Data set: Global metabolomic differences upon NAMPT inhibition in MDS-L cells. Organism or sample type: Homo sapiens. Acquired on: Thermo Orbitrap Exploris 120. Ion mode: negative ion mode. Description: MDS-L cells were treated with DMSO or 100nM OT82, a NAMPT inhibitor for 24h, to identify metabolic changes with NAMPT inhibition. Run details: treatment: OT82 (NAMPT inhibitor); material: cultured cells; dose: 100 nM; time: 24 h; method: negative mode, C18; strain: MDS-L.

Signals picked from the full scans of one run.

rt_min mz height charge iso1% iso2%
0.71 692.869 1.4e5 - - -
0.72 528.947 4.3e5 - - -
0.72 724.908 3.7e5 - - -
0.72 666.867 3.6e5 - - -
0.72 462.956 3.3e5 - - -
0.72 129.006 3.0e5 - - -
0.72 570.848 2.9e5 - - -
0.72 586.860 2.3e5 - - -
0.72 816.857 2.3e5 - - -
0.72 470.962 2.2e5 - - -
0.72 670.906 2.0e5 - - -
0.72 120.032 1.7e5 - - -
0.72 726.865 1.6e5 - - -
0.72 664.959 1.6e5 - - -
0.72 238.910 1.2e5 - - -
0.72 668.863 2.5e5 - - -
0.72 678.892 2.5e5 - - -
0.72 596.888 2.3e5 - - -
0.72 356.890 2.0e5 - - -
0.72 578.854 2.0e5 - - -
0.72 830.873 1.9e5 - - -
0.72 726.822 1.7e5 - - -
0.73 74.025 2.2e5 - - -
0.73 630.803 1.6e5 - - -
0.73 298.924 1.5e5 - - -
0.73 850.851 1.4e5 - - -
0.73 686.924 2.2e5 - - -
0.73 76.959 1.5e5 - - -
0.74 380.935 3.4e5 - - -
0.74 74.962 3.0e5 - - -
0.74 692.908 2.3e5 - - -
0.74 238.968 2.0e5 - - -
0.74 582.939 1.7e5 - - -
0.74 390.955 1.5e5 - - -
0.74 216.928 1.4e5 - - -
0.74 388.958 3.8e5 - - -
0.74 772.914 3.5e5 - - -
0.74 526.905 2.9e5 - - -
0.74 296.927 2.4e5 - - -
0.74 447.985 2.4e5 - - -
0.74 378.930 2.3e5 - - -
0.74 520.896 2.1e5 - - -
0.74 342.979 2.0e5 - - -
0.74 118.977 1.9e5 - - -
0.74 684.903 1.7e5 - - -
0.74 808.826 1.6e5 - - -
0.74 564.896 1.5e5 - - -
0.74 566.980 1.5e5 - - -
0.75 584.863 3.1e5 - - -
0.75 750.949 2.9e5 - - -
0.75 156.965 1.6e5 - - -
0.75 552.946 1.6e5 - - -
0.75 380.927 1.6e5 - - -
0.75 637.887 1.2e5 - - -
0.75 306.956 3.6e5 - - -
0.75 602.900 2.7e5 - - -
0.75 404.971 2.7e5 - - -
0.75 386.943 2.7e5 - - -
0.75 774.911 1.6e5 - - -
0.75 671.882 1.5e5 - - -
0.75 470.943 1.0e5 - - -
0.75 468.946 3.5e5 - - -
0.75 544.959 2.0e5 - - -
0.75 706.885 1.5e5 - - -
0.75 888.912 1.3e5 - - -
0.75 606.915 1.0e5 - - -
0.76 536.933 3.8e5 - - -
0.76 840.902 3.3e5 - - -
0.76 454.930 2.3e5 - - -
0.76 692.953 2.2e5 - - -
0.76 620.932 1.9e5 - - -
0.76 528.901 1.7e5 - - -
0.76 643.901 1.5e5 - - -
0.76 486.974 1.4e5 - - -
0.76 649.909 1.3e5 - - -
0.76 725.906 1.2e5 - - -
0.76 322.968 2.8e5 - - -
0.76 854.917 2.2e5 - - -
0.76 760.896 2.2e5 - - -
0.76 673.952 2.0e5 - - -
0.76 625.944 1.5e5 - - -
0.76 601.900 1.4e5 - - -
0.77 692.991 3.8e5 - - -
0.77 782.943 3.7e5 - - -
0.77 840.983 2.0e5 - - -
0.77 695.926 1.3e5 - - -
0.77 484.977 3.4e5 - - -
0.77 754.947 1.8e5 - - -
0.77 702.935 1.7e5 - - -
0.77 936.920 1.7e5 - - -
0.77 730.929 1.6e5 - - -
0.77 716.914 1.4e5 - - -
0.77 816.935 1.4e5 - - -
0.77 626.944 1.4e5 - - -
0.77 612.946 1.1e5 - - -
0.77 708.966 9.4e4 - - -
0.78 864.945 2.5e5 - - -
0.78 854.999 2.4e5 - - -
0.78 707.947 1.7e5 - - -
0.78 866.940 1.5e5 - - -
0.78 634.911 1.4e5 - - -
0.78 878.961 4.1e5 - - -
0.78 644.974 2.2e5 - - -
0.78 637.967 2.2e5 - - -
0.78 749.949 1.9e5 - - -
0.78 708.946 1.6e5 - - -
0.78 798.916 1.2e5 - - -
0.78 801.931 9.8e4 - - -
0.79 794.966 2.1e5 - - -
0.79 960.963 1.8e5 - - -
0.79 748.990 1.7e5 - - -
0.79 814.975 1.5e5 - - -
0.79 865.029 3.5e5 - - -
0.79 732.015 2.3e5 - - -
0.79 731.951 2.1e5 - - -
0.79 414.006 2.1e5 - - -
0.79 185.043 1.9e5 - - -
0.79 673.028 1.8e5 - - -
0.79 731.033 1.8e5 - - -
0.79 609.489 1.7e5 - - -
0.79 851.010 1.7e5 - - -
0.79 121.030 1.5e5 - - -
0.79 651.009 1.5e5 - - -
0.79 765.945 1.3e5 - - -
0.79 322.000 1.1e5 - - -
0.79 124.002 3.7e5 - - -
0.79 792.971 3.0e5 - - -
0.79 719.970 2.8e5 - - -
0.79 895.997 2.7e5 - - -
0.79 822.006 2.5e5 - - -
0.79 717.043 2.4e5 - - -
0.79 799.000 2.4e5 - - -
0.79 697.956 2.1e5 - - -
0.79 75.009 2.0e5 - - -
0.79 942.940 2.0e5 - - -
0.79 616.960 1.8e5 - - -
0.79 898.936 1.8e5 - - -
0.79 808.942 1.7e5 - - -
0.79 404.998 1.6e5 - - -
0.79 836.950 1.5e5 - - -
0.79 877.011 1.4e5 - - -
0.79 562.994 1.4e5 - - -
0.79 635.013 1.3e5 - - -
0.80 480.991 3.5e5 - - -
0.80 567.986 3.5e5 - - -
0.80 764.976 2.8e5 - - -
0.80 874.973 2.5e5 - - -
0.80 518.967 2.3e5 - - -
0.80 685.976 2.1e5 - - -
0.80 873.986 1.9e5 - - -
0.80 647.972 1.8e5 - - -
0.80 113.024 1.7e5 - - -
0.80 628.477 1.6e5 - - -
0.80 772.952 1.6e5 - - -
0.80 569.005 1.4e5 - - -
0.80 671.960 1.4e5 - - -
0.80 616.496 1.4e5 - - -
0.80 624.484 1.2e5 - - -
0.80 881.003 1.2e5 - - -
0.80 83.025 1.1e5 - - -
0.80 362.081 1.1e5 - - -
0.80 532.983 4.1e5 1 41 -
0.80 398.987 4.0e5 - - -
0.80 546.962 3.9e5 - - -
0.80 316.984 3.7e5 - - -
0.80 695.963 3.7e5 - - -
0.80 754.974 3.5e5 1 28 -
0.80 538.975 3.2e5 - - -
0.80 657.976 2.5e5 - - -
0.80 613.960 2.3e5 - - -
0.80 374.969 2.2e5 - - -
0.80 635.995 2.1e5 - - -
0.80 129.056 1.8e5 - - -
0.80 572.959 1.7e5 - - -
0.80 587.982 1.7e5 - - -
0.80 739.502 1.7e5 - - -
0.80 904.009 1.6e5 - - -
0.80 795.006 1.5e5 - - -
0.80 767.979 1.4e5 - - -
0.80 913.954 1.4e5 - - -
0.81 553.037 4.4e5 - - -
0.81 762.961 4.3e5 - - -
0.81 577.010 4.3e5 - - -
0.81 664.984 3.1e5 - - -
0.81 682.973 3.0e5 - - -
0.81 710.969 3.0e5 - - -
0.81 825.976 2.9e5 - - -
0.81 672.991 2.4e5 - - -
0.81 635.962 2.1e5 - - -
0.81 586.974 2.1e5 - - -
0.81 649.029 1.9e5 - - -
0.81 777.967 1.6e5 - - -
0.81 691.492 1.6e5 - - -
0.81 690.949 1.5e5 - - -
0.81 621.469 1.4e5 2 70 -
0.81 919.959 1.3e5 - - -
0.81 93.021 1.3e5 - - -
0.81 922.983 1.3e5 - - -
0.81 826.955 1.2e5 - - -
0.81 717.017 1.2e5 - - -
